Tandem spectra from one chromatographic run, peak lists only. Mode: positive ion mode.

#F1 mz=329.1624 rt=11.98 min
245.1158 ... 100; 273.1131 ... 43
227.1107 ... 31; 255.1035 ... 21
159.0777 ... 20; 203.0673 ... 20
219.0622 ... 17; 201.1256 ... 17
246.1210 ... 12; 269.1479 ... 12
199.1258 ... 10; 211.1131 ... 10
157.0668 ... 10; 159.0390 ... 9
283.1620 ... 9; 231.1024 ... 9
209.0906 ... 9; 187.0722 ... 8

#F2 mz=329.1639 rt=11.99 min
245.1146 ... 100; 273.1099 ... 51
227.1098 ... 27; 201.1295 ... 23
255.0983 ... 22; 159.0805 ... 17
246.1209 ... 15; 159.0409 ... 13
199.1076 ... 9; 191.0690 ... 8
274.1105 ... 7; 203.0712 ... 7
134.8442 ... 7; 187.0767 ... 6
229.1150 ... 6; 231.1008 ... 6
189.0577 ... 6; 185.0553 ... 6

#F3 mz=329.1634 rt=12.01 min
245.1171 ... 100; 273.1112 ... 51
227.1058 ... 46; 255.1003 ... 32
159.0799 ... 23; 201.1244 ... 19
246.1184 ... 13; 229.1183 ... 10
203.0702 ... 9; 274.1183 ... 9
187.0703 ... 8; 159.0406 ... 8
199.1186 ... 7; 228.1140 ... 7
145.0643 ... 6; 231.0957 ... 6
211.1113 ... 6; 219.0659 ... 6

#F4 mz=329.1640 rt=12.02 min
245.1153 ... 100; 273.1098 ... 54
227.1051 ... 40; 255.1038 ... 19
201.1260 ... 18; 246.1188 ... 17
159.0759 ... 15; 274.1112 ... 12
229.1186 ... 12; 228.1083 ... 10
203.0685 ... 7; 173.0974 ... 7
187.0738 ... 7; 269.1469 ... 7
231.1119 ... 6; 159.0457 ... 6
157.0632 ... 5; 199.1070 ... 5

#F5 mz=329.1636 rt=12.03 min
245.1160 ... 100; 273.1104 ... 65
227.1052 ... 49; 255.1035 ... 23
201.1271 ... 22; 159.0799 ... 21
246.1181 ... 13; 203.0682 ... 10
159.0432 ... 9; 219.0666 ... 7
187.0724 ... 7; 274.1145 ... 7
228.1109 ... 7; 69.0683 ... 7
199.1138 ... 6; 269.1592 ... 6
231.0962 ... 5; 183.1146 ... 5

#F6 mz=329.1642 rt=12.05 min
245.1165 ... 100; 273.1130 ... 73
227.1055 ... 35; 201.1274 ... 26
159.0803 ... 24; 255.1001 ... 23
246.1183 ... 13; 203.0700 ... 12
228.1161 ... 10; 274.1225 ... 10
159.0451 ... 9; 229.1188 ... 9
217.0896 ... 7; 329.1686 ... 7
193.0983 ... 7; 211.1102 ... 7
191.0666 ... 7; 219.0693 ... 7

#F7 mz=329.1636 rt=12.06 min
245.1174 ... 100; 273.1099 ... 59
227.1058 ... 35; 255.1048 ... 30
246.1175 ... 27; 201.1292 ... 23
159.0805 ... 22; 274.1117 ... 17
159.0436 ... 16; 203.0678 ... 16
269.1541 ... 11; 231.0993 ... 11
189.0525 ... 10; 228.1119 ... 10
199.1034 ... 10; 69.0702 ... 9
211.1128 ... 9; 256.1021 ... 8

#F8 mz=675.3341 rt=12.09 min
273.1106 ... 100; 329.1757 ... 93
347.1809 ... 39; 274.1078 ... 19
311.1653 ... 18; 330.1747 ... 13
255.1017 ... 13; 601.2811 ... 12
657.3270 ... 11; 348.1872 ... 9
658.3564 ... 8; 329.3412 ... 7
309.1641 ... 7; 602.3045 ... 7
470.3466 ... 7; 205.0640 ... 6
312.1921 ... 6; 155.0900 ... 6

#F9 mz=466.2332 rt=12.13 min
297.1846 ... 100; 298.1895 ... 25
255.1353 ... 19; 171.0786 ... 14
187.0735 ... 12; 269.1871 ... 12
295.1634 ... 11; 185.0934 ... 10
227.1397 ... 9; 237.1284 ... 8
172.0865 ... 8; 243.1364 ... 7
255.1856 ... 7; 257.1449 ... 6
225.1210 ... 6; 241.1203 ... 5
213.1291 ... 5; 313.1713 ... 5

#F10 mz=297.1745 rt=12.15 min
255.1375 ... 100; 269.1894 ... 94
213.1252 ... 53; 227.1455 ... 46
199.1107 ... 23; 237.1224 ... 22
270.1919 ... 20; 254.1314 ... 20
185.0998 ... 19; 256.1430 ... 18
279.1791 ... 13; 171.0773 ... 12
228.1516 ... 10; 209.0922 ... 9
225.1327 ... 9; 238.1281 ... 9
201.1264 ... 8; 241.1144 ... 8

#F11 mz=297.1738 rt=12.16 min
255.1361 ... 100; 269.1863 ... 98
227.1422 ... 75; 254.1264 ... 50
213.1306 ... 39; 237.1276 ... 34
270.1960 ... 24; 185.0944 ... 22
199.1090 ... 20; 279.1713 ... 17
228.1476 ... 12; 211.1112 ... 11
256.1433 ... 11; 241.1267 ... 10
159.0815 ... 10; 201.1256 ... 10
171.0800 ... 8; 214.1339 ... 8

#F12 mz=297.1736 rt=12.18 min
269.1897 ... 100; 255.1379 ... 99
227.1423 ... 57; 213.1282 ... 38
254.1284 ... 27; 237.1250 ... 26
185.0935 ... 24; 270.1921 ... 23
256.1389 ... 20; 199.1113 ... 19
171.0788 ... 12; 279.1768 ... 12
201.1249 ... 11; 225.1279 ... 10
228.1473 ... 10; 214.1323 ... 8
241.1173 ... 8; 222.0994 ... 7

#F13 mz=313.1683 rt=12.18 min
300.0656 ... 100; 173.0936 ... 43
159.0773 ... 34; 199.1118 ... 32
197.0946 ... 29; 187.1040 ... 25
282.0463 ... 25; 267.1689 ... 23
225.1394 ... 23; 301.0648 ... 21
191.0632 ... 20; 272.0671 ... 20
145.0585 ... 20; 252.1467 ... 20
185.0952 ... 19; 272.1528 ... 18
201.1232 ... 17; 222.1001 ... 17

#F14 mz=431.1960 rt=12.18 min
255.1353 ... 100; 227.1423 ... 86
171.0782 ... 44; 237.1248 ... 38
313.1762 ... 35; 213.1233 ... 33
199.1097 ... 32; 173.0951 ... 30
295.1728 ... 26; 161.0921 ... 26
185.0955 ... 22; 225.1305 ... 22
238.1284 ... 21; 256.1471 ... 21
253.1525 ... 17; 187.0730 ... 16
267.1713 ... 16; 277.1511 ... 15

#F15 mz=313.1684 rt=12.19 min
300.0602 ... 100; 211.1142 ... 32
227.1054 ... 29; 159.0806 ... 26
173.0885 ... 26; 197.1140 ... 24
295.1688 ... 24; 251.1345 ... 24
301.0591 ... 23; 187.0738 ... 23
198.0915 ... 21; 185.0987 ... 21
258.1498 ... 20; 153.0488 ... 19
199.1128 ... 18; 213.0890 ... 18
151.1075 ... 17; 171.0824 ... 17

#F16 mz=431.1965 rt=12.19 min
255.1377 ... 100; 227.1415 ... 76
313.1776 ... 52; 171.0784 ... 44
237.1261 ... 35; 295.1665 ... 35
213.1279 ... 27; 173.0950 ... 24
187.0775 ... 17; 228.1489 ... 15
267.1768 ... 14; 201.0850 ... 14
199.1107 ... 14; 189.0938 ... 14
197.0960 ... 13; 256.1462 ... 13
238.1326 ... 13; 211.1158 ... 13

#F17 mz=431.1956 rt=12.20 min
255.1363 ... 100; 227.1417 ... 84
313.1797 ... 44; 171.0798 ... 38
295.1707 ... 31; 237.1279 ... 30
225.1270 ... 30; 213.1297 ... 28
187.0728 ... 25; 173.0972 ... 24
211.1122 ... 23; 228.1437 ... 22
185.0986 ... 21; 159.0777 ... 20
314.1791 ... 18; 161.0996 ... 17
201.1238 ... 17; 201.0898 ... 17

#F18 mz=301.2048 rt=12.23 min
185.0945 ... 100; 227.1425 ... 85
283.2059 ... 80; 173.0975 ... 60
69.0703 ... 42; 159.0807 ... 37
199.1121 ... 35; 161.0953 ... 33
189.0888 ... 32; 213.1285 ... 31
109.0988 ... 28; 215.1396 ... 26
187.1122 ... 25; 284.2005 ... 25
175.1124 ... 22; 228.1441 ... 22
145.0990 ... 20; 241.1591 ... 20

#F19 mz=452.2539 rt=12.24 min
127.1118 ... 100; 71.0489 ... 22
173.0955 ... 15; 317.2131 ... 13
128.1138 ... 9; 299.1983 ... 9
171.0809 ... 6; 300.2016 ... 3
318.2087 ... 3; 174.0948 ... 2
127.0405 ... 2; 213.1297 ... 2
281.1854 ... 2; 201.1168 ... 1
213.2264 ... 1

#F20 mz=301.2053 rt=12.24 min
173.0958 ... 100; 185.0937 ... 94
227.1422 ... 92; 283.2025 ... 67
213.1274 ... 43; 161.0954 ... 42
175.1105 ... 42; 199.1104 ... 40
69.0696 ... 38; 159.0768 ... 37
171.0769 ... 33; 241.1554 ... 32
109.0999 ... 25; 228.1459 ... 25
187.1115 ... 22; 189.0983 ... 21
201.1261 ... 19; 212.1205 ... 18

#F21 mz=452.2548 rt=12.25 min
127.1116 ... 100; 173.0938 ... 20
71.0480 ... 16; 128.1175 ... 10
299.1969 ... 9; 317.2084 ... 9
213.1241 ... 5; 171.0786 ... 3
174.0941 ... 2; 300.2010 ... 2
201.1564 ... 2; 318.2097 ... 2
201.1306 ... 2; 281.1835 ... 2
175.1094 ... 2; 382.1541 ... 2
202.1340 ... 2; 211.1075 ... 1

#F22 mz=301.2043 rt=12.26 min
173.0950 ... 100; 283.2010 ... 98
185.0950 ... 96; 227.1405 ... 85
175.1118 ... 49; 199.1139 ... 47
69.0681 ... 44; 161.0932 ... 43
109.0996 ... 40; 159.0809 ... 39
213.1297 ... 35; 241.1589 ... 33
171.0813 ... 30; 187.1118 ... 26
284.2072 ... 26; 95.0852 ... 23
215.1452 ... 22; 201.1257 ... 19

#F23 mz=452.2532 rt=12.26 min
127.1117 ... 100; 71.0480 ... 14
173.0952 ... 13; 128.1153 ... 10
317.2074 ... 9; 299.1996 ... 8
300.2025 ... 3; 318.2112 ... 3
171.0785 ... 2; 213.1261 ... 2
201.1281 ... 2; 225.0899 ... 1
161.1057 ... 1; 225.1258 ... 1
174.1038 ... 1; 109.1011 ... 1
357.6768 ... 1

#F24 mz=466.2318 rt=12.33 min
297.1827 ... 100; 227.1422 ... 32
255.1388 ... 22; 269.1900 ... 19
298.1862 ... 19; 171.0817 ... 13
173.0967 ... 13; 213.1257 ... 12
313.1814 ... 12; 211.1110 ... 12
201.1283 ... 12; 189.0930 ... 10
237.1217 ... 10; 185.0969 ... 10
187.0760 ... 9; 161.0984 ... 8
228.1481 ... 8; 159.0824 ... 8

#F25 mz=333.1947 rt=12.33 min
229.1208 ... 100; 191.1041 ... 39
230.1245 ... 21; 297.1893 ... 12
207.1001 ... 11; 197.0898 ... 10
228.1139 ... 10; 243.1615 ... 9
211.1116 ... 8; 231.1030 ... 8
107.0859 ... 7; 315.1953 ... 7
192.1208 ... 7; 99.0773 ... 7
235.1208 ... 7; 151.0749 ... 7
81.0700 ... 6; 121.1009 ... 6

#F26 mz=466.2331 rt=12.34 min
297.1832 ... 100; 227.1428 ... 32
255.1382 ... 29; 187.0732 ... 18
298.1858 ... 18; 211.1127 ... 17
269.1877 ... 15; 237.1235 ... 14
213.1282 ... 14; 171.0831 ... 13
161.0966 ... 12; 243.1338 ... 12
225.1272 ... 11; 173.0940 ... 11
313.1835 ... 10; 267.1742 ... 9
185.0977 ... 9; 199.1100 ... 8

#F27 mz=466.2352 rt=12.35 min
297.1829 ... 100; 313.1788 ... 36
227.1407 ... 34; 255.1378 ... 28
298.1857 ... 22; 171.0810 ... 17
173.0939 ... 17; 213.1224 ... 16
159.0803 ... 14; 187.0736 ... 12
269.1887 ... 12; 314.1817 ... 11
201.1206 ... 11; 185.0974 ... 10
237.1282 ... 10; 161.0948 ... 8
256.1396 ... 8; 197.0962 ... 8

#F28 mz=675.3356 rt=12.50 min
329.1728 ... 100; 330.1794 ... 24
311.1621 ... 22; 273.1107 ... 15
347.1769 ... 13; 255.1002 ... 9
657.3401 ... 8; 301.1779 ... 8
675.3405 ... 6; 312.1677 ... 6
311.2122 ... 5; 601.3313 ... 5
274.1121 ... 4; 348.1839 ... 4
639.3326 ... 4; 217.0850 ... 4
658.3580 ... 4; 217.0441 ... 4

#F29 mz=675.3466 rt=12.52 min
329.1708 ... 100; 311.1627 ... 28
273.1126 ... 21; 330.1793 ... 18
347.1881 ... 12; 312.1616 ... 11
657.3506 ... 11; 255.0984 ... 10
640.3271 ... 5; 353.2037 ... 5
111.1151 ... 5; 255.1612 ... 5
203.0675 ... 4; 639.3055 ... 4
227.1264 ... 3; 301.1847 ... 3
621.3221 ... 3

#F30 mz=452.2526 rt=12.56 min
175.1109 ... 100; 173.0955 ... 35
161.0967 ... 33; 215.1411 ... 28
317.2084 ... 16; 299.1987 ... 16
271.2144 ... 10; 187.1156 ... 10
297.1787 ... 9; 189.1244 ... 9
127.1109 ... 9; 331.1729 ... 7
176.1325 ... 7; 241.1436 ... 6
301.0725 ... 6; 191.1081 ... 6
272.2012 ... 6; 285.7799 ... 6

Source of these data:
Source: Eremophila glabra
Instrument: micrOTOF-Q II
Run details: phylogenetic clade: h14; material: leaf extract; setting: eremean
Data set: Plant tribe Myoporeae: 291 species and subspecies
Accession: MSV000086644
